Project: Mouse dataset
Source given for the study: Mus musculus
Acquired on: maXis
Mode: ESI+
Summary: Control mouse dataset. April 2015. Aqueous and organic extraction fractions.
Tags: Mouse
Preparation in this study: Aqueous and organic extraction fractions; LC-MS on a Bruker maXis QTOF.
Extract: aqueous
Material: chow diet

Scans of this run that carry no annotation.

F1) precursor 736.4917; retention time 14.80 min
strong (>30%): 186.1252 409.2681 438.2887 438.7895 447.2924 467.3070 467.8107 496.3256 525.3552 736.4962
medium (5-30%): 313.1981 342.7217 371.2377 380.2452 429.2822 429.7716 721.7070 721.9769 732.7440 732.9847 733.2370 734.6689

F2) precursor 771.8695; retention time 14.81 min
strong (>30%): 467.7996 745.1756 769.0120 769.2570 769.5114 769.7618 769.8338
medium (5-30%): 215.1427 380.2433 380.7504 409.7792 460.3087 467.3092 491.3181 691.9589 732.4804 732.9860 745.4960 745.8331 746.1819 754.7612 769.5938

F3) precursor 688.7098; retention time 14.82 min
strong (>30%): 685.4438 688.7076
medium (5-30%): 409.7751 482.3069 519.2936 626.4300 657.4135 663.4487 673.9483 674.2103 674.4452 674.6762 675.4504 676.2124 684.9558 685.1964 685.7073 685.9633 686.4302 686.7966 686.9619 687.1359

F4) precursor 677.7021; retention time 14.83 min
strong (>30%): 674.1963 674.4396 674.6921 677.7021
medium (5-30%): 200.1009 380.2532 402.2531 462.3033 468.0337 468.2877 511.3464 519.3477 590.0533 622.3868 662.7978 662.9115 663.1854 663.2057 663.4484 674.9594 675.2054 675.4344

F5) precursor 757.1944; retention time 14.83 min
strong (>30%): 157.1039 380.2497 380.7468 389.2518 409.2630 409.7677 438.2788 447.2901 495.3178 496.3244 496.8308 525.3535 525.8503 554.3744 699.4766 714.2167 714.4648 737.4916 754.4968 754.8470 755.1869 755.5115

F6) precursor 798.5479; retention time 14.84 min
strong (>30%): 744.8329 745.1746 745.5104 798.5468
medium (5-30%): 159.1436 447.2905 460.2900 496.3101 740.4957 740.8337 745.8425 746.1891 758.5135 774.8393 778.8702 779.2064 779.5228 779.8648 794.2155 794.5386 795.0425 795.2596

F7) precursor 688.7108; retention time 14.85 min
strong (>30%): 688.7117
medium (5-30%): 473.3183 569.3721 674.1927 675.7205 685.1995 685.4474 685.7110 686.4398 687.1381
weak (<5%): 373.7495 439.2922 490.3344 516.8469 526.6616 606.4035 667.7562 675.3325 678.2164 682.7123 684.9812 686.7918

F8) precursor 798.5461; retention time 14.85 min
strong (>30%): 798.5448
medium (5-30%): 735.9688 744.8449 745.1700 745.5028 745.8437 758.2623 758.9954 778.8562 779.2015 779.5278 795.2838
weak (<5%): 295.1896 466.9404 576.3712 686.1852 750.9841 761.5197 779.8582 779.8929 794.5498 795.0106

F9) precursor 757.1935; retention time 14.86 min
strong (>30%): 117.0914 186.1248 342.2332 351.2233 389.2461 409.2648 438.2929 447.2864 467.3097 467.8083 496.3283 496.8301 525.3507 554.8722 679.4553 679.5066 713.9797 714.2221 736.4797 754.8409 754.9907 755.1774

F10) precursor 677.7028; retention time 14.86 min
strong (>30%): 674.4479 677.7025
medium (5-30%): 350.7408 421.9514 487.9961 489.3162 533.3453 569.4053 619.8222 648.9148 662.9431 663.2014 663.4366 668.6926 669.4081 673.9421 674.1398 674.2012 674.7011 674.9615 675.1962 675.4445

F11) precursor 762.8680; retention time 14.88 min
strong (>30%): 186.1210 380.2400 409.2609 429.2765 438.2820 467.3099 467.8064 496.8345 505.3372 525.8503 554.8776 564.3752 721.7267 759.5134 759.8541 760.1837 760.5256 760.8553
medium (5-30%): 389.2480 447.2916 525.3567 748.2375

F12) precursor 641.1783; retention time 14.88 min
strong (>30%): 641.1805
medium (5-30%): 108.0847 166.1305 290.1471 359.2149 364.2378 389.2481 422.2947 438.2782 497.8138 508.3351 519.3473 525.3628 529.3092 555.3549 613.4122 628.2289 636.9487 637.6885 637.9559 638.1589 638.4210

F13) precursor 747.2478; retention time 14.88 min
strong (>30%): 744.8409 745.1773 745.5090
medium (5-30%): 747.2482
weak (<5%): 117.0909 179.1243 186.1250 233.1751 331.2098 438.2864 505.3284 569.8849 688.7262 699.7540 703.7451 725.4843 725.8286 726.1713 744.2652 744.7623 744.9597 745.2635

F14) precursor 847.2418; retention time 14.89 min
strong (>30%): 827.9006 847.2408
medium (5-30%): 316.2008 331.2063 453.2882 567.3839 649.6692 692.9634 699.7172 710.9861 745.1974 753.4674 765.2046 769.7518 793.5402 793.8728 794.2242 794.5368 824.1851 827.5710 834.3890 843.9072

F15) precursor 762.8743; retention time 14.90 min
strong (>30%): 447.2925 467.3087 505.3322 679.4537 759.5172 759.8514 760.1924 760.5085 760.8524
medium (5-30%): 175.1341 186.1218 244.1683 351.2289 389.2566 409.2664 438.2869 438.7990 496.3249 525.3500 554.3554 744.8663 758.8119

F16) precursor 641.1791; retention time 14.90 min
strong (>30%): 641.1805
medium (5-30%): 133.0861 319.0520 402.2565 429.2841 438.2955 446.2772 447.3186 533.3460 541.4753 562.8795 573.6346 583.3903 584.1068 594.7172 616.7440 626.9174 627.4158 637.3944 637.9279 638.1871 638.4396

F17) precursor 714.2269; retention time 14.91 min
strong (>30%): 699.7339 710.9766 711.2238 714.2209
medium (5-30%): 137.1065 421.9323 438.7873 470.9611 496.3323 509.0037 540.3506 654.0948 685.4706 687.3109 699.4720 699.9784 700.2147 710.7369 711.1630 711.4597 711.7692 712.4849

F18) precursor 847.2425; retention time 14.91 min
strong (>30%): 847.2386
medium (5-30%): 388.2463 475.3178 504.3069 564.3820 569.3907 583.8971 697.2184 703.4333 729.0090 730.2615 744.8549 747.4644 776.5808 783.5067 793.5388 793.8749 794.2189 827.5243 827.5700 827.8911 828.9046

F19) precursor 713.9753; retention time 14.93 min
strong (>30%): 699.7256 710.4785 710.7148 710.7286 710.9736 711.4692 713.9744
medium (5-30%): 297.9453 313.1925 519.0211 674.1961 696.9879 699.2070 699.4819 699.9739 700.2244 707.7426 710.8592 711.1138 711.2241 711.7042 711.7722

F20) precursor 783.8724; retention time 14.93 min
strong (>30%): 764.1848 764.5189 764.8510 783.8701
medium (5-30%): 115.0763 447.2924 677.4238 677.6973 678.7609 725.5071 725.8242 725.9553 746.9700 765.1860 779.8797 780.1439 780.2045 780.5276 780.5461 780.7264 780.7975 780.8790

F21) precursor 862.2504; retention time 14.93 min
strong (>30%): 714.4561 862.2454
medium (5-30%): 424.2726 575.3812 663.4330 679.4375 718.9743 725.9606 736.4819 748.9077 758.2775 761.7396 787.0601 804.5430 808.2360 813.2137 813.8835 820.2730 820.5427 825.0338 843.2952 860.6235

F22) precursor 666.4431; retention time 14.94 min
strong (>30%): 663.1935 663.4394 663.6926 666.4460
medium (5-30%): 373.2342 447.2924 461.2852 525.3622 553.8759 562.3749 604.6504 605.8989 619.7281 632.6517 637.4213 648.7466 652.4406 662.5721 662.9343 663.9464 663.9927 664.1896

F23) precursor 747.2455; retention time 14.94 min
strong (>30%): 744.8411 745.1782 745.5074
medium (5-30%): 445.2776 470.7456 503.3221 703.2493 743.5464 743.9874 747.2504
weak (<5%): 623.4198 671.1035 677.6999 713.8498 714.3497 726.1609 729.6362 732.4905 732.7456 744.2557 744.2750 745.3568

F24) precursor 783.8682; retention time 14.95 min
strong (>30%): 764.1875 764.5261 783.8694
medium (5-30%): 117.0920 400.2558 713.9830 764.8470 765.1864 765.8705 779.8724 780.1943 780.5403 780.7648
weak (<5%): 612.4274 613.4276 735.9716 738.4820 759.8435 765.5158 769.5269 780.0163 781.2170

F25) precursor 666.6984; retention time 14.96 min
strong (>30%): 663.1985 663.4422 663.6981 666.6967
medium (5-30%): 196.1287 429.2863 438.2961 467.3069 482.3195 525.8310 598.9043 628.4241 651.9474 652.4418 652.4691 652.7018 656.1996 662.6647 662.9544 663.9366 664.4393

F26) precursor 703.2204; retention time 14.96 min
strong (>30%): 699.4815 699.7156 699.9705 700.2182 703.2195
medium (5-30%): 186.1334 297.6947 359.7247 448.2645 467.9347 495.3041 632.7071 685.1971 685.4612 687.6619 688.7222 689.4553 700.3024 700.4673 700.9819 701.4626 701.4947

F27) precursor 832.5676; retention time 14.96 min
strong (>30%): 832.5721
medium (5-30%): 424.2851 458.8151 467.8032 651.4262 706.9670 725.4594 725.5160 749.0823 774.5035 778.8674 779.0964 779.1996 779.5488 783.5264 783.8614 812.8853 813.2126 813.5601 814.2255 828.5562 828.8903

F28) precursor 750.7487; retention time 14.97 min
strong (>30%): 115.0699 117.0963 166.1307 233.1723 437.2801 505.3336 554.8836 651.9546 684.4767 689.4636 703.4725 710.4623 710.9821 725.4902 726.1379 735.9314 735.9910 736.2246 747.2510 747.5005 747.7487 748.0040

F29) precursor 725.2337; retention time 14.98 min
strong (>30%): 725.2363
medium (5-30%): 390.2575 409.2606 416.2884 426.2923 555.8624 681.8189 686.4651 688.9467 691.9903 693.7295 702.8911 710.7328 711.0615 721.7195 721.9882 722.2273 722.4861
weak (<5%): 435.2849 527.3156 710.4688 723.0060

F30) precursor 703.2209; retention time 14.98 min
strong (>30%): 699.7178 699.9658 703.2221
medium (5-30%): 208.1534 436.2903 475.9594 489.3209 547.3413 591.3839 613.4525 620.9233 633.7090 659.4362 671.1866 682.4531 688.7063 688.9691 699.4628 700.1211 700.2183 700.4809 701.1667

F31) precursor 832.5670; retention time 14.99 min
strong (>30%): 832.5711
medium (5-30%): 352.2225 438.2782 468.3095 714.2310 751.2795 764.8560 778.8581 779.1877 779.1986 779.5321 779.8661 780.2136 807.6730 808.5356 812.8881 813.2191 813.5504 813.8838 825.5777 828.3134 828.9092

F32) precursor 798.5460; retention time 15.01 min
strong (>30%): 798.5452
weak (<5%): 233.1774 342.2209 402.2598 409.2759 489.3283 490.3092 496.8427 547.4067 744.8528 745.1838 745.5139 757.9935 758.2502 758.5158 778.8448 779.1959 779.5375 794.5413 794.8445 795.2933 795.5546

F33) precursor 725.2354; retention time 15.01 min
strong (>30%): 725.2355
medium (5-30%): 155.0553 257.8343 273.1519 377.2248 427.7895 438.2910 446.2782 467.2938 528.6830 601.7086 605.9046 642.4434 666.9468 684.4338 693.4572 707.1400 710.6638 710.9841 722.2279 722.4722 723.2293

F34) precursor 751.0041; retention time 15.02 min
strong (>30%): 713.9730 736.7449 747.4944 750.9969
medium (5-30%): 137.1348 233.1713 320.8505 411.9226 502.3365 505.3405 525.8497 563.4050 613.4330 626.9188 697.4355 707.4662 714.2389 714.4730 725.4655 747.7724 747.9913 748.5048

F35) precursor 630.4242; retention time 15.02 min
strong (>30%): 630.4202
medium (5-30%): 102.1072 108.0828 154.9710 156.9943 177.0875 302.1999 371.7289 388.7297 404.9840 419.2703 438.2965 443.2939 454.2980 481.3151 511.3288 525.8497 540.3535 606.9138 627.9208 628.7494 628.9067

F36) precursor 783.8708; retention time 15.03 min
strong (>30%): 783.8708
medium (5-30%): 764.1849 764.5147 764.8506
weak (<5%): 157.1013 186.1251 409.2438 409.2694 409.7701 438.2733 438.7890 447.2959 496.3327 496.8248 525.3488 554.3615 563.3851 612.9030 739.5035 780.2172 780.2263 780.5447

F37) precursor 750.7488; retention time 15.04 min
strong (>30%): 747.5014 747.7612 750.7514
medium (5-30%): 175.1339 321.2101 363.2207 431.2412 483.9859 523.3372 590.7057 684.9553 687.4578 689.4526 725.4708 736.2534 736.4810 736.7300 736.9732 747.2462 747.2814 747.9963 748.0580

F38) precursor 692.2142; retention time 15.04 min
strong (>30%): 688.7075 688.9549 689.2203 692.2147
medium (5-30%): 195.1073 386.9066 395.2503 410.2595 482.3201 567.3745 614.3837 663.7764 677.4475 677.7048 677.9500 677.9603 678.2059 679.4349 688.4625 689.4724 689.7163 689.9387

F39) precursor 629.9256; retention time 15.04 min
strong (>30%): 626.9254 629.9210
medium (5-30%): 150.9953 158.9653 166.1306 209.0356 313.1960 349.1808 366.1891 394.1906 409.2671 424.7728 453.8096 474.3017 482.3017 487.8333 608.8515 626.6476 627.1652 627.4013 628.1044 628.2191

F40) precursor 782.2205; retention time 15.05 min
strong (>30%): 778.8593 779.1996 779.5375
medium (5-30%): 186.1204 389.2464 409.2693 438.2915 447.2845 467.3023 467.7982 554.3745 583.4073 621.4094 739.7266 739.9991 740.2458 762.0119 764.1837 764.5300 779.8586 780.1969 780.5292

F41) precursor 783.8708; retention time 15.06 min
strong (>30%): 783.8710
weak (<5%): 197.1138 351.2283 409.2650 438.2886 447.2879 467.3091 496.8361 497.7964 525.8558 554.3689 555.3729 583.8944 739.4866 739.7302 740.0250 764.1874 764.5240 764.8563 765.1811 765.1901 765.5134

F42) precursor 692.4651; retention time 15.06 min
strong (>30%): 678.2000 688.9548 689.2120 689.4577 689.7078 692.4666
medium (5-30%): 354.2159 401.2318 406.7922 436.2900 469.9688 475.3036 494.6575 538.0220 577.8759 642.3148 677.6980 677.9559 678.4684 688.5909 688.7019 689.9518

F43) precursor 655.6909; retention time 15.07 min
strong (>30%): 655.6887
medium (5-30%): 175.1302 187.1094 313.2242 377.8972 495.3217 504.3228 512.6702 525.3472 590.2997 608.8910 625.2047 640.9637 641.1782 641.4080 652.1954 652.4417 652.5480 652.6013 652.6906 652.9384 653.1898

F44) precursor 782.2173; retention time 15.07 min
strong (>30%): 778.8580 779.1995 779.5278 779.8623 780.1985
medium (5-30%): 157.1048 177.1217 331.2049 351.2266 409.2657 438.7902 447.2986 467.3069 554.3699 554.8765 583.3882 699.7071 739.4999 739.7448 740.0001 740.2442 764.5299

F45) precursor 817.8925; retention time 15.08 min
strong (>30%): 764.1876 817.8899
medium (5-30%): 117.0909 489.3029 754.2056 764.5204 764.8619 765.1933 765.8503 773.0140 776.5373 777.0234 787.1048 793.8685 798.0417 798.2084 798.5504 798.8893 813.2316 813.8792 814.2449 814.5483

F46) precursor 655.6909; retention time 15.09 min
strong (>30%): 652.1841 652.4319 652.6861 655.6959
medium (5-30%): 175.1357 363.8929 432.2467 435.9538 439.9271 475.7946 489.3254 495.8096 520.3192 554.3578 563.8774 576.3609 632.6926 641.4280 648.4332 649.9210 653.4496 653.7807

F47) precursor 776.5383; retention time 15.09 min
strong (>30%): 157.1016 175.1358 322.2012 380.2513 409.7693 438.2908 467.8039 525.3443 554.8655 583.4004 583.9014 612.4182 679.4722 714.2335 736.4960 737.4874 762.0011 772.7752 773.0054 773.2615 773.5370 774.1974

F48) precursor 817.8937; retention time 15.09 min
strong (>30%): 817.8944
medium (5-30%): 438.2860 764.1880 764.5259 764.8647 772.5298 772.7769 775.9845 798.2169 798.2928 798.5481 798.8749 813.9006 814.5570
weak (<5%): 468.3183 712.7822 763.7109 765.5168 772.2570 773.0323 776.2655 814.2052

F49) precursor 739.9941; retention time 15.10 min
strong (>30%): 725.4943 736.7484 739.9988
medium (5-30%): 117.0899 197.1140 302.1999 438.2926 467.8102 468.3010 505.3134 512.6708 590.0828 595.0438 699.6921 703.4837 703.7040 724.9690 725.7234 736.4901 736.9848 737.2216 737.4905

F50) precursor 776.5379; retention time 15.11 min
strong (>30%): 186.1214 215.1492 342.2072 380.2492 381.2447 409.2649 438.2935 467.3099 467.8095 496.3305 496.8138 526.3423 553.3696 554.3716 554.8668 563.3765 583.3928 736.4990 737.5146 761.7552 773.2534 774.1991

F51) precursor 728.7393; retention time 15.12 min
strong (>30%): 725.4826 725.7299 728.7361
medium (5-30%): 388.7542 554.3663 677.7038 688.9676 692.2044 710.1539 710.7108 711.4480 713.8979 713.9822 714.2350 714.4750 715.0160 724.9744 725.2435 725.9873 726.1569 726.2256 726.4998

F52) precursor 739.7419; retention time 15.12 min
strong (>30%): 739.7391
medium (5-30%): 358.3445 380.2416 438.7788 447.2933 525.3339 554.8772 670.9697 699.4791 699.9518 703.7180 708.4207 723.4750 724.9794 725.2138 729.4758 731.7800 736.2537 736.7443 736.9978 737.2623 737.4884

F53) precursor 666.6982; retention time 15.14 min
strong (>30%): 666.6952
medium (5-30%): 133.0954 365.0980 417.2583 438.7776 440.2812 446.2849 455.9616 467.3059 469.3172 489.8157 516.3491 554.3540 585.0405 609.4113 643.6063 662.9514 663.1201 663.4448 664.2154

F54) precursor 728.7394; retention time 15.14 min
strong (>30%): 725.4894 728.7377
medium (5-30%): 234.1487 255.1685 338.2080 402.2487 421.9431 504.3136 556.3685 682.6757 694.1165 708.6002 713.9778 714.2333 724.9792 725.2269 725.7107 725.7507 725.8308 726.5092 726.7385 726.8352

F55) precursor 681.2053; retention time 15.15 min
strong (>30%): 677.7055 681.2084
medium (5-30%): 333.8774 357.2185 388.2347 401.9215 410.2506 496.6600 511.3414 557.7119 634.9863 666.7072 666.9344 667.1972 677.4529 677.9594 678.2051 678.3406 678.4704 678.7036 678.9754 679.4737

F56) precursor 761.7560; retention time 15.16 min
strong (>30%): 759.5168 761.7518
medium (5-30%): 175.1303 318.7039 409.2699 447.2775 467.8035 496.3371 525.8397 583.4012 583.8835 612.4317 699.4714 706.7021 717.9904 718.2139 739.3036 758.5154 759.2541 759.8219 759.8577 760.1890

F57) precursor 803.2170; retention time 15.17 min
strong (>30%): 783.5293 783.8711 803.2154
medium (5-30%): 226.9494 380.2464 409.7920 424.7727 699.7225 720.9713 745.1618 758.0004 779.5486 784.2023 784.5450 784.8643 787.5165 787.7872 798.8860 799.2137 799.5589 799.5669 799.8806

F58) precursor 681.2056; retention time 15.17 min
strong (>30%): 681.2087
medium (5-30%): 117.0876 185.0514 431.2866 437.2797 492.9899 496.3141 552.6895 554.3827 554.8817 620.7486 641.4471 663.2075 663.4328 666.4398 666.6938 667.1909 677.4626 677.6979 677.9581 678.1990 678.4506

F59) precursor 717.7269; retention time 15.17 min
strong (>30%): 702.9756 713.9714 714.2267 714.4808 714.7341 717.7285
medium (5-30%): 239.1513 287.8464 475.2950 484.9715 489.3220 540.8414 549.9931 656.4437 677.7374 692.4625 703.2219 703.4689 703.7175 714.9567 714.9904 715.9796

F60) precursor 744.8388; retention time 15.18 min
strong (>30%): 703.4750 728.9828 744.8411
medium (5-30%): 247.8217 389.2565 427.2580 480.6509 595.3875 680.9400 699.4523 702.7114 703.2110 714.7111 725.4924 725.7408 728.1710 728.4865 728.7227 729.2389 740.9658 742.9750 743.2479

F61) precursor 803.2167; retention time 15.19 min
strong (>30%): 783.5352 803.2184
medium (5-30%): 764.9968 765.2640 783.8690 784.2048 784.5358 795.5478 798.8887 799.5540 799.8752
weak (<5%): 407.9210 496.8112 679.4583 745.1984 745.8257 750.2156 761.7750 762.8003 787.2577 799.2187 800.2144

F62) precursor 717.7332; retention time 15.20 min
strong (>30%): 714.2272 714.4761 714.7235 717.7314
medium (5-30%): 380.2416 393.6892 438.7814 523.0143 524.0116 626.4150 649.4212 672.9470 677.6964 699.9803 700.4603 702.9693 703.2247 703.4631 703.7145 713.9783 714.9760 715.4862

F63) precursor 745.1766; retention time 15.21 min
strong (>30%): 703.2224 728.7358 728.9878 729.2617 742.9897 743.2539 743.5045 745.1716
medium (5-30%): 431.7789 458.8180 551.3479 662.7773 681.4185 685.4611 702.9710 703.0226 720.6031 725.2401 725.4837 725.6338 728.4937 742.9126
